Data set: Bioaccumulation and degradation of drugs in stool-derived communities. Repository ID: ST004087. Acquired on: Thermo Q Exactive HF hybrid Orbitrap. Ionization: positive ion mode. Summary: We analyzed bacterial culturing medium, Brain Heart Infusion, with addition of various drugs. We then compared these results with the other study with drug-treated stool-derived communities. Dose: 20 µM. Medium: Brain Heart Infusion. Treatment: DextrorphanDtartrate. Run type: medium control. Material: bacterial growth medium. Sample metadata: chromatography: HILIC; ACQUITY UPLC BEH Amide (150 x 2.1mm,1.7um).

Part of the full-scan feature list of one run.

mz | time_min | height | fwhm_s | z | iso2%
625.367 | 2.00 | 1.0e6 | 2 | - | -
291.116 | 2.00 | 7.1e5 | 2 | - | -
189.102 | 2.00 | 4.1e5 | 2 | - | -
148.108 | 2.00 | 3.9e5 | 5 | - | -
219.124 | 2.00 | 3.8e5 | 2 | - | -
264.171 | 2.01 | 2.6e6 | 2 | 1 | -
370.209 | 2.01 | 1.9e6 | 2 | 1 | -
196.097 | 2.01 | 1.2e6 | 2 | - | -
552.376 | 2.01 | 1.1e6 | 6 | 1 | -
333.181 | 2.01 | 1.1e6 | 2 | 1 | -
99.056 | 2.01 | 1.0e6 | 2 | - | -
215.048 | 2.01 | 9.9e5 | 5 | - | -
273.160 | 2.01 | 9.5e5 | 2 | - | -
241.155 | 2.01 | 8.9e5 | 3 | - | -
221.092 | 2.01 | 8.8e5 | 5 | - | -
252.170 | 2.01 | 8.3e5 | 3 | - | -
198.160 | 2.01 | 6.5e5 | 2 | - | -
839.523 | 2.01 | 5.5e5 | 2 | - | -
85.085 | 2.01 | 4.9e5 | 3 | - | -
116.107 | 2.01 | 4.8e5 | 11 | - | -
541.335 | 2.01 | 4.5e5 | 2 | - | -
358.187 | 2.01 | 4.3e5 | 2 | - | -
81.045 | 2.01 | 4.2e5 | 3 | - | -
301.166 | 2.01 | 4.0e5 | 2 | - | -
184.145 | 2.01 | 3.9e5 | 2 | - | -
79.023 | 2.01 | 3.8e5 | 3 | - | -
351.203 | 2.01 | 3.2e5 | 2 | - | -
740.456 | 2.02 | 3.6e6 | 3 | 1 | 14
247.119 | 2.02 | 2.2e6 | 2 | - | -
518.259 | 2.02 | 2.1e6 | 2 | 1 | -
362.194 | 2.02 | 1.4e6 | 3 | 1 | -
671.413 | 2.02 | 1.1e6 | 2 | 1 | -
554.330 | 2.02 | 9.7e5 | 4 | 1 | -
534.233 | 2.02 | 8.1e5 | 2 | - | -
120.066 | 2.02 | 7.2e5 | 10 | - | -
217.129 | 2.02 | 6.6e5 | 2 | - | -
429.307 | 2.02 | 6.5e5 | 5 | - | -
362.210 | 2.02 | 6.4e5 | 3 | - | -
871.493 | 2.02 | 6.0e5 | 2 | 1 | -
572.345 | 2.02 | 5.8e5 | 2 | - | -
588.433 | 2.02 | 5.7e5 | 2 | - | -
271.144 | 2.02 | 5.4e5 | 2 | - | -
215.103 | 2.02 | 5.2e5 | 5 | - | -
221.128 | 2.02 | 5.1e5 | 4 | - | -
550.196 | 2.02 | 5.1e5 | 2 | - | -
390.224 | 2.02 | 5.0e5 | 4 | - | -
124.067 | 2.02 | 4.8e5 | 2 | - | -
283.165 | 2.02 | 4.5e5 | 5 | - | -
285.124 | 2.02 | 4.0e5 | 2 | - | -
447.281 | 2.02 | 4.0e5 | 2 | - | -
837.507 | 2.02 | 3.8e5 | 2 | - | -
124.070 | 2.02 | 3.7e5 | 2 | - | -
540.315 | 2.02 | 3.5e5 | 2 | - | -
470.261 | 2.02 | 3.3e5 | 8 | - | -
200.103 | 2.02 | 2.6e6 | 3 | - | -
419.215 | 2.02 | 2.5e6 | 2 | - | -
627.317 | 2.02 | 1.6e6 | 2 | 1 | -
210.113 | 2.02 | 1.2e6 | 4 | - | -
310.187 | 2.02 | 7.6e5 | 3 | - | -
607.319 | 2.02 | 7.5e5 | 2 | - | -
374.171 | 2.03 | 1.3e6 | 4 | - | -
239.139 | 2.03 | 1.3e6 | 3 | - | -
163.123 | 2.03 | 1.3e6 | 3 | - | -
328.166 | 2.03 | 1.1e6 | 3 | 1 | -
366.225 | 2.03 | 5.5e5 | 2 | - | -
113.048 | 2.03 | 5.4e5 | 2 | - | -
152.071 | 2.03 | 5.0e5 | 2 | - | -
199.071 | 2.03 | 4.7e5 | 5 | - | -
453.282 | 2.03 | 4.3e5 | 2 | - | -
134.033 | 2.03 | 3.7e5 | 2 | - | -
196.108 | 2.03 | 3.4e5 | 3 | - | -
197.129 | 2.04 | 4.5e6 | 4 | 1 | -
86.097 | 2.04 | 3.9e6 | 11 | 1 | -
489.365 | 2.04 | 3.5e6 | 2 | 1 | -
303.239 | 2.04 | 2.3e6 | 3 | 1 | -
216.098 | 2.04 | 2.1e6 | 5 | 1 | -
61.296 | 2.04 | 1.6e6 | 2 | - | -
61.297 | 2.04 | 1.2e6 | 2 | - | -
246.184 | 2.04 | 8.1e5 | 3 | - | -
345.111 | 2.04 | 7.8e5 | 3 | - | -
287.142 | 2.04 | 7.2e5 | 3 | - | -
561.313 | 2.04 | 7.1e5 | 3 | - | -
531.329 | 2.04 | 6.5e5 | 3 | - | -
267.169 | 2.04 | 6.3e5 | 3 | - | -
137.071 | 2.04 | 5.3e5 | 3 | - | -
692.398 | 2.04 | 4.5e5 | 2 | 1 | -
165.114 | 2.04 | 3.9e5 | 3 | - | -
717.455 | 2.04 | 3.9e5 | 2 | - | -
148.060 | 2.04 | 3.5e5 | 6 | - | -
301.155 | 2.04 | 3.4e5 | 3 | - | -
259.129 | 2.04 | 3.3e5 | 4 | - | -
452.251 | 2.04 | 1.8e6 | 5 | 1 | -
327.239 | 2.04 | 8.2e5 | 3 | - | -
644.414 | 2.04 | 5.5e5 | 3 | - | -
332.208 | 2.04 | 5.2e5 | 2 | - | -
240.102 | 2.04 | 4.6e5 | 2 | - | -
98.060 | 2.04 | 3.3e5 | 3 | - | -
228.171 | 2.05 | 1.3e6 | 2 | - | -
540.376 | 2.05 | 9.1e5 | 3 | 1 | -
166.134 | 2.05 | 6.4e5 | 5 | - | -
